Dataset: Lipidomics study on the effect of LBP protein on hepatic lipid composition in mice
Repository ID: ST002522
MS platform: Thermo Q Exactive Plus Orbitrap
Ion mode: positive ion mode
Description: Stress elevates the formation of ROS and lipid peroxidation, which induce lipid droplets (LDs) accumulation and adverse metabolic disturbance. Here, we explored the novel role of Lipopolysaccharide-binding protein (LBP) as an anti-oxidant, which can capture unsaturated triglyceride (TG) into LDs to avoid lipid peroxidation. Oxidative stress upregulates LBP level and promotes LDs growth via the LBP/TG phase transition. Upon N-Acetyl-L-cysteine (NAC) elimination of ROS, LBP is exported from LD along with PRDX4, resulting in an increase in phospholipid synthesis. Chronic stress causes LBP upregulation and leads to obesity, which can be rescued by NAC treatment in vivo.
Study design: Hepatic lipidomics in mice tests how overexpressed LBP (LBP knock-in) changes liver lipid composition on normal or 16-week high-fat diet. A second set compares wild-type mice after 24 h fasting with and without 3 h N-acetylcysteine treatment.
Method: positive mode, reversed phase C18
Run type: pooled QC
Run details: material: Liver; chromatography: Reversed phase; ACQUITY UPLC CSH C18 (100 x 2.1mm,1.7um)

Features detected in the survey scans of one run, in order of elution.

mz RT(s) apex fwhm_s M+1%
822.7523 1252 2.7e6 7 49
903.7431 1252 2.6e6 16 -
905.7554 1252 2.6e6 19 63
944.7668 1252 2.5e6 5 71
868.7377 1252 2.4e6 9 58
744.5522 1252 1.8e6 6 44
918.7522 1252 1.7e6 5 46
907.7705 1252 1.7e6 23 54
575.5024 1252 1.6e6 16 33
917.6963 1252 1.5e6 13 69
818.7221 1252 1.5e6 9 66
716.5214 1252 1.5e6 5 -
916.7906 1252 1.5e6 9 61
974.8140 1252 1.3e6 11 64
929.7560 1252 1.2e6 9 -
790.5342 1252 1.2e6 5 -
933.7900 1252 1.2e6 9 85
824.7662 1252 1.2e6 7 -
860.7692 1252 1.1e6 5 54
842.7214 1252 1.1e6 9 50
941.6964 1252 1.1e6 23 -
601.5188 1252 1.1e6 16 43
577.5179 1252 1.1e6 19 44
888.8035 1252 1.1e6 20 74
972.7998 1252 1.1e6 9 51
928.7515 1252 1.1e6 9 -
931.7727 1252 1.1e6 9 -
888.7574 1252 1.0e6 5 -
970.7817 1252 1.0e6 5 50
918.8078 1252 9.7e5 9 -
862.7852 1252 9.6e5 19 79
976.8292 1252 9.6e5 20 70
914.7722 1252 9.5e5 13 -
892.7373 1252 9.2e5 5 -
792.7067 1252 8.6e5 5 53
866.7217 1252 8.6e5 5 36
875.7078 1252 8.5e5 12 -
930.8439 1253 4.7e6 21 -
919.7101 1253 2.0e6 21 59
921.7253 1253 1.9e6 21 53
